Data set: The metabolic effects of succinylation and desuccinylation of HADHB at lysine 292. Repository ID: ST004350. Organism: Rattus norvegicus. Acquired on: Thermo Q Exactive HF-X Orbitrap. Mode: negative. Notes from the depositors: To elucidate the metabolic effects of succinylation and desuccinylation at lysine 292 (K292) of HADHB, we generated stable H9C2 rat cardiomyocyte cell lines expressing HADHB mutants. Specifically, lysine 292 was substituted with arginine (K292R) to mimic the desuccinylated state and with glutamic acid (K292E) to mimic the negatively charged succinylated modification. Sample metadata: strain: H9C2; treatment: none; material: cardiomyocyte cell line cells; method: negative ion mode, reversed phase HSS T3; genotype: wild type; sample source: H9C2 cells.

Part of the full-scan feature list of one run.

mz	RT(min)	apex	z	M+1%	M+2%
208.982	2.58	1.1e6	-	-	-
96.008	2.58	1.0e6	-	-	-
78.961	2.58	7.6e5	-	-	-
281.099	2.59	5.2e6	-	-	-
261.128	2.59	4.3e6	-	-	-
189.011	2.59	2.8e6	-	-	-
240.976	2.59	1.7e6	-	-	-
293.062	2.59	1.5e6	-	-	-
185.154	2.59	1.1e6	-	-	-
111.044	2.59	1.0e6	-	-	-
156.066	2.59	9.2e5	-	-	-
527.970	2.59	7.6e5	-	-	-
85.065	2.61	3.3e6	-	-	-
97.039	2.61	1.5e6	-	-	-
140.011	2.61	1.1e6	-	-	-
88.011	2.61	8.5e5	-	-	-
242.079	2.61	7.7e5	-	-	-
106.040	2.62	4.0e6	-	-	-
109.039	2.62	3.0e6	-	-	-
160.841	2.62	2.9e6	-	-	-
227.031	2.62	2.1e6	-	-	-
320.161	2.62	1.1e6	-	-	-
110.023	2.62	7.7e5	-	-	-
114.932	2.62	6.3e5	-	-	-
390.562	2.63	3.4e6	2	35	-
162.838	2.63	3.1e6	-	-	-
153.022	2.63	1.3e6	-	-	-
306.973	2.63	1.3e6	-	-	-
144.044	2.63	1.0e6	-	-	-
782.133	2.63	9.9e5	-	-	-
102.063	2.63	9.8e5	-	-	-
244.984	2.63	8.4e5	-	-	-
214.048	2.63	6.6e5	-	-	-
332.124	2.64	2.1e6	-	-	-
434.130	2.66	2.4e6	-	-	-
305.022	2.66	1.3e6	-	-	-
214.884	2.66	9.4e5	-	-	-
97.028	2.66	7.1e5	-	-	-
166.050	2.66	6.5e5	-	-	-
202.053	2.67	1.6e6	-	-	-
124.039	2.67	1.6e6	-	-	-
426.145	2.68	3.9e6	-	-	-
394.057	2.68	3.8e6	-	-	-
386.113	2.68	2.9e6	-	-	-
273.055	2.68	1.4e6	-	-	-
359.077	2.68	1.0e6	-	-	-
107.035	2.68	9.9e5	-	-	-
96.976	2.68	8.5e5	-	-	-
149.009	2.68	5.8e5	-	-	-
282.956	2.68	5.5e5	-	-	-
116.971	2.69	7.1e6	-	-	-
402.010	2.69	8.4e5	-	-	-
236.931	2.69	8.2e5	-	-	-
187.061	2.69	8.2e5	-	-	-
336.051	2.69	8.0e5	-	-	-
187.000	2.69	5.2e5	-	-	-
454.571	2.71	1.2e6	-	-	-
330.203	2.71	1.1e6	-	-	-
404.056	2.71	1.0e6	-	-	-
178.972	2.72	7.0e6	-	-	-
588.212	2.72	5.8e6	1	32	-
277.122	2.72	5.3e6	1	15	-
313.100	2.72	5.2e6	1	12	40
316.187	2.72	1.7e6	-	-	-
293.604	2.72	1.3e6	-	-	-
610.196	2.72	1.2e6	-	-	-
188.985	2.72	9.3e5	-	-	-
286.108	2.72	8.6e5	-	-	-
263.016	2.72	7.2e5	-	-	-
198.975	2.72	6.9e5	-	-	-
284.598	2.72	6.1e5	-	-	-
141.048	2.73	9.8e5	-	-	-
89.030	2.73	7.3e5	-	-	-
177.040	2.73	6.1e5	-	-	-
136.099	2.73	5.5e5	-	-	-
188.092	2.74	3.1e6	-	-	-
303.126	2.74	6.0e5	-	-	-
199.180	2.74	5.4e5	-	-	-
218.103	2.76	5.6e6	1	26	-
138.055	2.76	2.4e6	-	-	-
279.147	2.76	1.9e6	-	-	-
301.128	2.76	1.7e6	-	-	-
325.173	2.76	1.6e6	-	-	-
300.192	2.76	1.4e6	-	-	-
341.148	2.76	1.1e6	-	-	-
89.017	2.76	8.0e5	-	-	-
318.108	2.76	6.7e5	-	-	-
793.299	2.76	6.5e5	-	-	-
88.043	2.76	5.3e5	-	-	-
771.316	2.77	3.1e6	1	39	-
286.176	2.77	1.3e6	-	-	-
363.129	2.77	9.5e5	-	-	-
96.962	2.77	8.9e5	-	-	-
182.045	2.77	7.2e5	-	-	-
387.026	2.77	5.6e5	-	-	-
223.018	2.78	3.2e6	-	-	-
403.555	2.78	2.8e6	-	-	-
229.028	2.78	2.2e6	-	-	-
385.154	2.78	9.9e5	-	-	-
456.284	2.79	2.2e6	-	-	-
115.002	2.79	5.2e5	-	-	-
96.008	2.79	5.1e5	-	-	-
196.010	2.81	1.6e6	-	-	-
659.249	2.81	1.5e6	-	-	-
329.121	2.82	1.9e6	2	22	-
327.133	2.82	1.0e6	-	-	-
330.166	2.82	6.7e5	-	-	-
295.049	2.82	6.5e5	-	-	-
252.036	2.82	5.1e5	-	-	-
260.975	2.83	1.4e6	-	-	-
570.270	2.83	1.3e6	-	-	-
358.199	2.83	1.0e6	-	-	-
360.195	2.83	8.4e5	-	-	-
273.128	2.83	8.3e5	-	-	-
116.016	2.84	2.6e6	-	-	-
157.050	2.84	1.6e6	-	-	-
93.033	2.84	7.8e5	-	-	-
404.555	2.84	6.9e5	-	-	-
655.268	2.84	6.0e5	-	-	-
633.285	2.86	2.3e6	1	36	-
302.150	2.86	2.2e6	-	-	-
346.054	2.86	6.0e5	-	-	-
633.291	2.87	2.5e6	1	32	-
129.091	2.87	9.8e5	-	-	-
272.088	2.87	5.9e5	-	-	-
373.187	2.87	5.3e5	-	-	-
137.023	2.88	3.8e6	-	-	-
320.124	2.88	1.7e6	-	-	-
158.126	2.88	5.3e5	-	-	-
279.146	2.89	1.8e6	-	-	-
422.159	2.89	1.5e6	-	-	-
325.173	2.89	1.4e6	-	-	-
308.956	2.89	1.2e6	-	-	-
341.148	2.89	1.0e6	-	-	-
742.170	2.89	8.9e5	-	-	-
363.129	2.89	7.3e5	-	-	-
328.058	2.89	7.1e5	-	-	-
403.198	2.89	6.1e5	-	-	-
307.079	2.89	5.9e5	-	-	-
426.131	2.91	1.2e6	1	39	-
383.588	2.91	8.3e5	-	-	-
447.192	2.91	8.0e5	-	-	-
108.901	2.91	6.5e5	-	-	-
332.124	2.91	6.3e5	-	-	-
197.118	2.91	6.2e5	-	-	-
177.040	2.91	5.1e5	-	-	-
119.016	2.92	1.4e6	-	-	-
388.106	2.92	1.3e6	-	-	-
308.140	2.92	1.3e6	-	-	-
450.105	2.92	8.5e5	-	-	-
183.004	2.92	7.8e5	-	-	-
97.065	2.92	6.3e5	-	-	-
326.207	2.92	5.7e5	-	-	-
390.104	2.92	5.3e5	-	-	-
188.038	2.93	1.7e6	-	-	-
172.990	2.93	1.4e6	-	-	-
197.021	2.93	1.3e6	-	-	-
630.265	2.93	1.2e6	-	-	-
295.111	2.93	1.1e6	-	-	-
208.930	2.93	1.0e6	-	-	-
203.092	2.93	7.0e5	-	-	-
225.062	2.93	6.6e5	-	-	-
374.111	2.93	6.1e5	-	-	-
253.217	2.93	5.3e5	-	-	-
94.029	2.93	5.2e5	-	-	-
238.006	2.94	5.8e5	-	-	-
94.989	2.94	5.2e5	-	-	-
232.974	2.96	2.5e6	-	-	-
276.027	2.96	9.1e5	-	-	-
298.009	2.96	8.9e5	-	-	-
182.118	2.96	8.7e5	-	-	-
304.109	2.96	6.0e5	-	-	-
134.060	2.97	2.5e6	-	-	-
260.053	2.97	1.8e6	-	-	-
236.009	2.97	1.6e6	-	-	-
576.231	2.97	1.0e6	-	-	-
113.060	2.97	8.7e5	-	-	-
539.129	2.97	8.5e5	-	-	-
214.027	2.97	8.2e5	-	-	-
282.078	2.97	7.6e5	-	-	-
392.182	2.97	5.7e5	-	-	-
185.045	2.97	5.6e5	-	-	-
159.065	2.98	4.0e6	-	-	-
260.096	2.98	3.5e6	-	-	-
279.098	2.98	5.6e5	-	-	-
110.898	2.98	5.1e5	-	-	-
151.039	2.99	1.4e6	-	-	-
232.028	2.99	1.0e6	-	-	-
240.976	2.99	7.0e5	-	-	-
328.976	2.99	6.8e5	-	-	-
234.080	2.99	5.9e5	-	-	-
350.171	2.99	5.2e5	-	-	-
184.885	2.99	5.1e5	-	-	-
307.043	3.01	1.7e6	-	-	-
210.076	3.01	8.8e5	-	-	-
119.946	3.01	7.8e5	-	-	-
118.968	3.02	2.6e6	-	-	-
227.013	3.02	2.3e6	-	-	-
328.223	3.02	1.1e6	-	-	-
109.028	3.02	8.9e5	-	-	-
283.119	3.02	8.8e5	-	-	-
188.074	3.02	8.1e5	-	-	-
89.016	3.02	7.5e5	-	-	-
390.131	3.02	5.3e5	-	-	-
141.055	3.03	1.1e6	-	-	-
151.025	3.03	5.2e5	-	-	-
313.133	3.03	5.1e5	-	-	-
167.070	3.04	5.8e5	-	-	-
164.042	3.04	5.1e5	-	-	-
454.146	3.06	6.4e6	1	25	-
252.088	3.06	4.5e6	-	-	-
226.570	3.06	4.5e6	2	19	-
984.388	3.07	1.9e6	1	47	-
509.675	3.07	1.1e6	-	-	-
289.071	3.07	7.4e5	-	-	-
335.113	3.07	6.5e5	-	-	-
359.158	3.07	6.2e5	-	-	-
249.088	3.07	5.4e5	-	-	-
273.091	3.07	5.3e5	-	-	-
87.044	3.08	5.6e6	1	5	-
163.039	3.08	4.4e6	-	-	-
491.686	3.08	4.0e6	2	45	-
527.163	3.08	8.3e5	-	-	-
278.994	3.08	7.8e5	-	-	-
476.129	3.08	6.9e5	-	-	-
152.883	3.08	6.5e5	-	-	-
186.113	3.08	6.2e5	-	-	-
241.118	3.09	5.6e6	1	16	-
330.203	3.09	1.3e6	-	-	-
108.044	3.09	8.8e5	-	-	-
182.045	3.09	5.7e5	-	-	-
225.007	3.11	2.7e6	-	-	-
136.039	3.11	7.1e5	-	-	-
374.211	3.11	6.0e5	-	-	-
612.274	3.12	2.6e6	2	54	-
392.058	3.12	2.0e6	-	-	-
334.122	3.12	6.5e5	-	-	-
277.032	3.13	7.4e5	-	-	-
89.017	3.13	6.5e5	-	-	-
289.027	3.13	5.9e5	-	-	-
344.219	3.14	1.0e6	-	-	-
203.092	3.14	7.2e5	-	-	-
158.081	3.16	4.8e6	-	-	-
171.027	3.16	2.4e6	-	-	-
460.174	3.16	1.1e6	1	31	-
358.198	3.16	5.9e5	-	-	-
314.208	3.17	9.1e5	-	-	-
212.001	3.17	5.5e5	-	-	-
236.095	3.18	7.2e5	-	-	-
313.074	3.18	6.6e5	-	-	-
364.186	3.18	6.4e5	-	-	-
79.956	3.18	5.5e5	-	-	-
286.521	3.18	5.4e5	-	-	-
351.027	3.18	5.1e5	-	-	-
754.399	3.20	1.6e6	1	32	-
526.184	3.20	6.3e5	-	-	-
182.081	3.20	6.3e5	-	-	-
689.314	3.21	1.3e6	-	-	-
213.186	3.21	5.6e5	-	-	-
178.086	3.22	1.9e6	-	-	-
176.071	3.22	1.1e6	-	-	-
547.958	3.22	9.8e5	-	-	-
214.063	3.23	3.5e6	1	13	33
359.158	3.23	1.2e6	-	-	-
335.114	3.23	1.1e6	-	-	-
375.132	3.23	1.1e6	-	-	-
313.132	3.23	1.1e6	-	-	-
397.114	3.23	8.3e5	-	-	-
283.083	3.23	7.6e5	-	-	-
389.078	3.23	6.2e5	-	-	-
362.208	3.23	5.8e5	-	-	-
646.251	3.23	5.6e5	-	-	-
191.055	3.23	5.4e5	-	-	-
392.219	3.23	5.1e5	-	-	-
125.023	3.24	2.0e6	-	-	-
234.976	3.24	7.8e5	-	-	-
501.177	3.26	2.8e6	1	29	-
401.219	3.26	1.5e6	1	26	-
180.066	3.26	5.9e5	-	-	-
333.112	3.26	5.8e5	-	-	-
275.103	3.27	4.0e6	-	-	-
149.024	3.27	1.2e6	-	-	-
312.025	3.27	7.8e5	-	-	-
599.151	3.27	5.3e5	-	-	-
125.060	3.27	5.2e5	-	-	-
250.025	3.28	1.7e6	-	-	-
118.040	3.28	1.6e6	-	-	-
228.043	3.28	9.9e5	-	-	-
252.021	3.28	6.8e5	-	-	-
577.174	3.28	6.7e5	-	-	-
239.060	3.30	2.9e6	-	-	-
488.160	3.30	2.7e6	1	28	-
274.070	3.30	1.8e6	-	-	-
213.074	3.30	1.3e6	-	-	-
184.097	3.30	1.2e6	-	-	-
290.043	3.30	8.8e5	-	-	-
189.029	3.30	7.5e5	-	-	-
300.192	3.30	7.2e5	-	-	-
218.048	3.30	5.8e5	-	-	-
251.029	3.30	5.5e5	-	-	-
237.079	3.30	5.4e5	-	-	-
784.146	3.31	1.3e6	-	-	-
550.757	3.31	8.6e5	-	-	-
142.032	3.31	5.9e5	-	-	-
85.065	3.31	5.7e5	-	-	-
410.564	3.32	1.3e6	-	-	-
231.081	3.32	8.4e5	-	-	-
185.081	3.33	2.2e6	-	-	-
316.166	3.33	2.0e6	-	-	-
574.120	3.33	5.8e5	-	-	-
392.071	3.33	5.6e5	-	-	-
267.003	3.33	5.5e5	-	-	-
342.240	3.35	2.5e6	1	17	-
134.864	3.35	1.3e6	-	-	-
289.085	3.35	8.7e5	-	-	-
202.052	3.35	6.5e5	-	-	-
193.006	3.36	1.2e6	-	-	-
468.145	3.36	1.0e6	1	27	-
121.038	3.36	6.0e5	-	-	-
212.091	3.36	5.4e5	-	-	-
277.017	3.37	3.7e6	1	17	-
674.349	3.37	1.1e6	1	35	-
378.167	3.37	8.9e5	-	-	-
291.048	3.37	7.2e5	-	-	-
139.075	3.37	5.4e5	-	-	-
172.097	3.38	6.2e6	1	9	-
602.233	3.38	2.5e6	1	35	-
573.117	3.38	1.5e6	-	-	-
153.019	3.38	9.2e5	-	-	-
311.140	3.38	8.7e5	-	-	-
256.101	3.38	6.6e5	-	-	-
181.009	3.38	5.4e5	-	-	-
213.963	3.40	1.3e6	-	-	-
208.061	3.40	7.9e5	-	-	-
359.125	3.40	6.2e5	-	-	-
379.084	3.41	4.7e6	2	41	-
391.570	3.41	2.1e6	-	-	-
759.181	3.41	2.0e6	-	-	-
339.068	3.41	5.3e5	-	-	-
158.089	3.41	5.2e5	-	-	-
296.093	3.42	4.9e6	1	22	-
372.087	3.42	2.0e6	-	-	-
225.967	3.42	1.1e6	-	-	-
394.069	3.42	8.5e5	-	-	-
196.134	3.43	7.0e6	1	15	-
240.124	3.43	3.3e6	-	-	-
436.120	3.43	2.4e6	-	-	-
123.008	3.43	7.7e5	-	-	-
144.074	3.43	6.7e5	-	-	-
202.107	3.45	4.9e6	-	-	-
401.219	3.45	2.7e6	-	-	-
501.177	3.45	2.3e6	-	-	-
138.055	3.45	1.7e6	-	-	-
380.084	3.45	1.3e6	-	-	-
201.113	3.45	1.0e6	-	-	-
760.181	3.45	8.7e5	1	59	-
141.091	3.45	6.6e5	-	-	-
182.081	3.46	1.1e6	-	-	-
462.189	3.47	2.5e6	-	-	-
229.054	3.47	8.8e5	-	-	-
245.048	3.48	2.3e6	-	-	-
410.064	3.48	1.5e6	-	-	-
418.165	3.48	1.3e6	-	-	-
456.090	3.48	9.8e5	-	-	-
183.102	3.48	9.3e5	-	-	-
338.047	3.48	6.3e5	-	-	-
471.061	3.50	5.9e6	1	31	-
411.058	3.50	2.2e6	-	-	-
141.009	3.50	9.3e5	-	-	-
117.001	3.50	6.5e5	-	-	-
307.153	3.51	6.5e6	-	-	-
838.435	3.51	2.7e6	-	-	-
439.075	3.51	2.0e6	-	-	-
179.034	3.51	1.3e6	-	-	-
87.775	3.51	1.0e6	-	-	-
87.777	3.51	7.6e5	-	-	-
337.085	3.52	2.1e6	-	-	-
748.175	3.52	1.7e6	-	-	-
375.082	3.52	1.4e6	-	-	-
387.078	3.53	6.0e6	-	-	-
285.103	3.53	1.9e6	-	-	-
109.040	3.53	9.2e5	-	-	-
194.045	3.53	8.8e5	-	-	-
465.040	3.53	8.1e5	-	-	-
117.034	3.55	6.0e6	-	-	-
171.065	3.55	5.2e6	-	-	-
353.096	3.55	4.5e6	1	18	-
233.092	3.55	2.8e6	-	-	-
164.034	3.55	1.6e6	-	-	-
127.075	3.55	1.5e6	-	-	-
176.071	3.55	1.4e6	-	-	-
91.054	3.55	1.2e6	-	-	-
76.780	3.56	5.8e6	-	-	-
747.178	3.56	4.5e6	-	-	-
659.220	3.56	2.1e6	-	-	-
308.527	3.56	1.8e6	-	-	-
78.135	3.56	1.6e6	-	-	-
77.028	3.56	1.6e6	-	-	-
389.076	3.56	1.5e6	-	-	-
769.158	3.56	1.2e6	-	-	-
